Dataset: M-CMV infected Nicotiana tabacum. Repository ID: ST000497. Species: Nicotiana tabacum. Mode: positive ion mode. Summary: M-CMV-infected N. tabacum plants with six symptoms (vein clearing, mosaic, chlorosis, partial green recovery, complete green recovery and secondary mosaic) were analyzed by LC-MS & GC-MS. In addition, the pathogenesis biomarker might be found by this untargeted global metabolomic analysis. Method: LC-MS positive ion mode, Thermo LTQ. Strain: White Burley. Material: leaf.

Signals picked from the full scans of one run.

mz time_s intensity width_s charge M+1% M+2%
359.3 362 6.5e5 2 1 24 3
736.9 362 3.0e5 5 - - -
771.5 362 1.3e5 5 1 36 -
341.5 362 1.1e5 2 1 31 -
700.5 363 2.4e5 4 - - -
795.9 363 9.7e4 2 - - -
719.8 363 9.0e4 2 1 46 -
775.8 364 7.7e5 4 1 51 13
791.9 364 9.2e4 4 1 63 30
801.2 364 1.6e5 4 - - -
796.5 365 3.7e5 5 - - -
801.8 365 2.7e6 3 1 47 -
593.6 365 2.6e5 2 1 26 11
702.5 365 8.9e4 3 - - -
965.9 365 4.6e5 2 1 53 28
814.8 366 1.4e5 1 1 57 -
417.4 366 6.5e5 3 1 26 5
411.6 366 4.6e5 2 - - -
395.3 367 1.8e7 2 1 24 4
805.6 367 1.4e7 2 - - -
810.3 367 1.6e6 2 - - -
412.1 367 6.3e5 3 1 10 2
410.9 367 2.6e5 2 - - -
826.6 367 1.2e5 3 - - -
811.2 367 9.7e6 2 1 58 -
807.0 367 2.2e6 3 1 70 -
803.9 367 1.3e6 3 - - -
714.4 367 5.8e5 2 1 36 -
826.1 367 1.4e5 3 - - -
965.9 369 2.4e5 4 1 57 -
589.6 369 3.7e5 3 1 44 15
700.6 369 1.9e5 9 1 48 -
628.3 369 1.0e5 3 1 46 15
960.5 369 9.7e4 6 1 90 -
607.9 369 8.9e4 4 - - -
699.9 369 8.8e4 3 - - -
546.4 370 1.2e5 2 1 34 -
967.9 370 1.9e5 5 1 50 23
608.5 371 5.4e5 4 1 53 -
610.5 371 5.9e5 6 1 42 -
962.6 371 9.8e4 5 1 61 -
791.9 372 8.5e4 3 1 56 -
634.5 373 3.5e5 4 1 52 14
931.8 373 5.2e5 2 1 53 18
926.4 374 4.1e5 2 1 56 16
703.8 375 1.1e5 3 - - -
769.7 376 1.3e5 3 1 55 21
764.4 376 1.3e5 2 1 46 25
659.9 376 1.1e5 2 1 53 -
780.7 376 2.4e5 3 1 45 18
638.5 376 9.1e4 2 1 29 -
86.9 378 9.9e4 5 - - -
198.9 379 9.1e4 11 - - -
96.8 381 9.9e5 12 1 4 -
96.2 382 2.9e5 10 - - -
182.0 383 9.4e4 9 - - -
84.0 384 1.4e5 29 - - -
195.8 386 2.2e5 21 - - -
116.0 386 9.6e4 27 - - -
96.2 400 1.0e5 4 - - -
